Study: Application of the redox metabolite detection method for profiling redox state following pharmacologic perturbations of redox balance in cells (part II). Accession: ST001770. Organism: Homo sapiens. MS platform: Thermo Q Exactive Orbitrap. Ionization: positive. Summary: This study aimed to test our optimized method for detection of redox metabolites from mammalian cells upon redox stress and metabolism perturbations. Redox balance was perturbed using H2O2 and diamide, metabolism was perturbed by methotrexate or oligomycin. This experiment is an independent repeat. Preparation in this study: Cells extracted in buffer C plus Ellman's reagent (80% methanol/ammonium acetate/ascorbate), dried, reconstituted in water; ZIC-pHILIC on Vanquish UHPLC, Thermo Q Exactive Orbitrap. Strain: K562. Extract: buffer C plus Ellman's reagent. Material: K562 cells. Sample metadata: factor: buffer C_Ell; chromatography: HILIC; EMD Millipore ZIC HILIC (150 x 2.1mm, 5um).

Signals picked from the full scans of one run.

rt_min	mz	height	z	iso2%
0.24	299.137	1.5e5	-	-
0.27	180.102	4.4e4	-	-
0.29	336.326	6.3e4	-	-
0.29	144.065	5.1e4	-	-
0.29	196.126	4.5e4	-	-
0.29	514.359	4.4e4	-	-
0.37	98.984	7.3e4	-	-
0.37	290.884	6.5e4	-	-
0.39	146.980	1.7e5	-	-
0.39	709.514	5.7e4	-	-
0.39	621.438	5.1e4	-	-
0.42	128.953	9.3e5	-	-
0.42	144.982	3.9e5	-	-
0.42	362.023	4.5e4	-	-
0.44	340.882	5.1e4	-	-
0.44	74.102	4.8e4	-	-
0.44	186.912	4.6e4	-	-
0.49	171.100	5.0e4	-	-
0.57	300.169	7.3e4	-	-
0.57	400.243	4.6e4	-	-
0.62	180.981	7.4e4	-	-
0.62	286.011	5.4e4	-	-
0.62	136.112	4.7e4	-	-
0.69	502.373	5.4e4	-	-
0.72	477.397	4.9e4	-	-
0.72	328.233	4.5e4	-	-
0.74	156.077	4.5e4	-	-
0.74	306.300	4.4e4	-	-
0.77	210.181	1.3e5	-	-
0.77	75.103	6.1e4	-	-
0.77	171.993	5.2e4	-	-
0.77	235.997	4.9e4	-	-
0.77	493.408	4.6e4	-	-
0.79	130.966	9.3e4	-	-
0.79	323.102	6.7e4	-	-
0.79	309.086	6.0e4	-	-
0.79	112.956	5.2e4	-	-
0.79	126.103	4.8e4	-	-
0.79	166.965	4.7e4	-	-
0.82	169.977	1.2e5	-	-
0.82	167.985	1.1e5	-	-
0.82	128.951	8.7e4	-	-
0.82	126.959	7.6e4	-	-
0.84	113.964	5.7e4	-	-
0.84	172.017	5.0e4	-	-
0.84	163.978	4.9e4	-	-
0.87	74.094	2.5e5	-	-
0.87	125.084	6.1e4	-	-
0.87	332.279	6.0e4	-	-
0.87	161.107	4.9e4	-	-
0.89	383.217	5.0e4	-	-
0.89	284.814	4.8e4	-	-
0.89	200.164	4.5e4	-	-
0.92	183.102	5.0e4	-	-
0.94	156.138	4.8e4	-	-
0.97	102.128	5.7e5	-	-
0.99	162.907	1.3e5	-	-
0.99	181.122	4.8e4	-	-
0.99	621.439	4.8e4	-	-
0.99	344.315	4.5e4	-	-
1.06	472.363	5.0e4	-	-
1.06	233.174	4.4e4	-	-
1.10	214.099	4.6e4	-	-
1.17	112.087	4.7e4	-	-
1.21	184.889	2.0e5	-	-
1.21	193.002	5.1e4	-	-
1.21	101.060	4.9e4	-	-
1.21	171.100	4.8e4	-	-
1.21	136.112	4.5e4	-	-
1.36	112.095	5.1e4	-	-
1.36	253.180	4.4e4	-	-
1.36	172.133	4.3e4	-	-
1.39	274.910	7.1e4	-	-
1.39	236.222	5.9e4	-	-
1.39	193.143	5.3e4	-	-
1.39	416.373	4.6e4	-	-
1.43	74.099	2.5e5	-	-
1.43	224.881	1.1e5	-	-
1.43	74.100	6.9e4	-	-
1.43	171.185	5.7e4	-	-
1.46	128.953	6.8e5	-	-
1.46	144.927	2.7e5	-	-
1.46	234.917	1.3e5	-	-
1.46	290.853	4.9e4	-	-
1.46	468.298	4.8e4	-	-
1.46	142.948	4.3e4	-	-
1.50	237.196	6.0e5	-	-
1.50	212.033	6.1e4	-	-
1.50	296.052	4.9e4	-	-
1.50	139.112	4.4e4	-	-
1.50	179.064	4.4e4	-	-
1.64	875.315	1.1e6	3	-
1.64	77.947	1.0e6	-	-
1.64	82.245	1.0e6	-	-
1.64	75.797	1.0e6	-	-
1.64	767.540	9.9e5	-	-
1.64	84.395	9.8e5	-	-
1.64	610.182	9.2e5	-	-
1.64	75.796	8.5e5	-	-
1.64	91.502	8.0e5	-	-
1.64	90.062	7.4e5	-	-
1.64	88.057	6.3e5	-	-
1.64	96.067	5.1e5	-	-
1.68	181.122	1.1e6	-	-
1.68	533.420	1.1e6	-	-
1.68	559.399	1.0e6	-	-
1.68	754.536	8.8e5	-	-
1.68	84.396	8.8e5	-	-
1.68	88.059	8.2e5	-	-
1.68	90.060	7.6e5	-	-
1.72	819.608	7.6e5	-	-
1.72	689.557	7.5e5	-	-
1.72	722.594	5.4e5	-	-
1.75	878.595	1.0e6	1	-
1.75	81.506	9.9e5	-	-
1.75	692.521	9.6e5	-	-
1.75	81.504	8.1e5	-	-
1.75	867.628	8.0e5	-	-
1.75	740.520	7.9e5	-	-
1.75	749.526	7.8e5	-	-
1.75	690.507	6.9e5	-	-
1.75	94.505	6.6e5	-	-
1.75	82.956	6.6e5	-	-
1.75	84.731	6.5e5	-	-
1.75	860.613	6.2e5	-	-
1.75	728.557	4.8e5	-	-
1.75	89.841	4.5e5	-	-
1.79	474.009	1.1e6	-	-
1.79	776.576	1.1e6	-	-
1.79	87.509	1.0e6	-	-
1.79	842.659	1.0e6	-	-
1.79	157.133	9.6e5	-	-
1.79	785.649	7.8e5	-	-
1.79	78.504	7.7e5	-	-
1.79	731.604	7.6e5	-	-
1.79	84.732	7.3e5	-	-
1.79	94.507	7.2e5	-	-
1.79	87.623	6.9e5	-	-
1.79	78.502	6.1e5	-	-
1.79	650.438	6.0e5	-	-
1.79	841.648	5.5e5	-	-
1.79	78.174	5.3e5	-	-
1.79	786.673	4.8e5	-	-
1.79	78.173	4.6e5	-	-
1.82	332.206	1.1e6	-	-
1.82	570.355	6.2e5	-	-
1.82	585.269	5.7e5	-	-
1.82	700.570	4.5e5	-	-
1.82	279.158	4.4e5	-	-
1.82	646.611	3.3e5	-	-
1.86	210.196	7.3e5	-	-
1.86	482.323	6.2e5	-	-
1.86	426.357	5.5e5	-	-
1.86	568.338	4.6e5	-	-
1.86	498.345	3.6e5	-	-
1.86	549.978	3.5e5	-	-
1.86	158.154	2.6e5	-	-
1.89	184.181	7.8e5	-	-
1.89	812.669	7.5e5	-	-
1.89	400.341	6.1e5	-	-
1.89	544.339	6.0e5	-	-
1.89	163.075	5.5e5	-	-
1.89	510.355	5.3e5	-	-
1.89	482.359	5.2e5	-	-
1.89	145.170	2.6e5	-	-
1.89	87.735	2.3e5	-	-
1.89	308.206	1.6e5	-	-
1.93	494.323	8.4e5	-	-
1.93	438.297	5.1e5	-	-
1.93	330.336	5.0e5	-	-
1.93	191.164	4.7e5	-	-
1.93	167.154	4.5e5	-	-
1.96	251.185	1.0e6	-	-
1.96	669.203	9.8e5	-	-
1.96	813.509	7.6e5	1	-
1.96	372.310	4.0e5	-	-
2.00	197.117	1.0e6	-	-
2.00	494.141	8.8e5	-	-
2.00	142.032	8.5e5	-	-
2.00	115.040	8.1e5	-	-
2.00	468.308	8.1e5	-	-
2.00	91.052	7.4e5	-	-
2.00	520.335	7.0e5	-	-
2.00	827.488	6.3e5	-	-
2.00	116.033	5.8e5	-	-
2.00	95.040	5.8e5	-	-
2.00	393.158	5.2e5	-	-
2.00	111.092	4.7e5	-	-
2.00	102.128	4.3e5	-	-
2.00	564.358	4.1e5	-	-
2.00	480.344	3.5e5	-	-
2.00	116.107	2.8e5	-	-
2.00	163.133	2.8e5	-	-
2.00	302.305	2.4e5	-	-
2.03	814.685	7.4e5	-	-
2.03	476.306	7.3e5	-	-
2.03	686.228	5.5e5	-	-
2.03	347.036	4.6e5	-	-
2.03	379.967	4.5e5	-	-
2.03	728.557	4.2e5	-	-
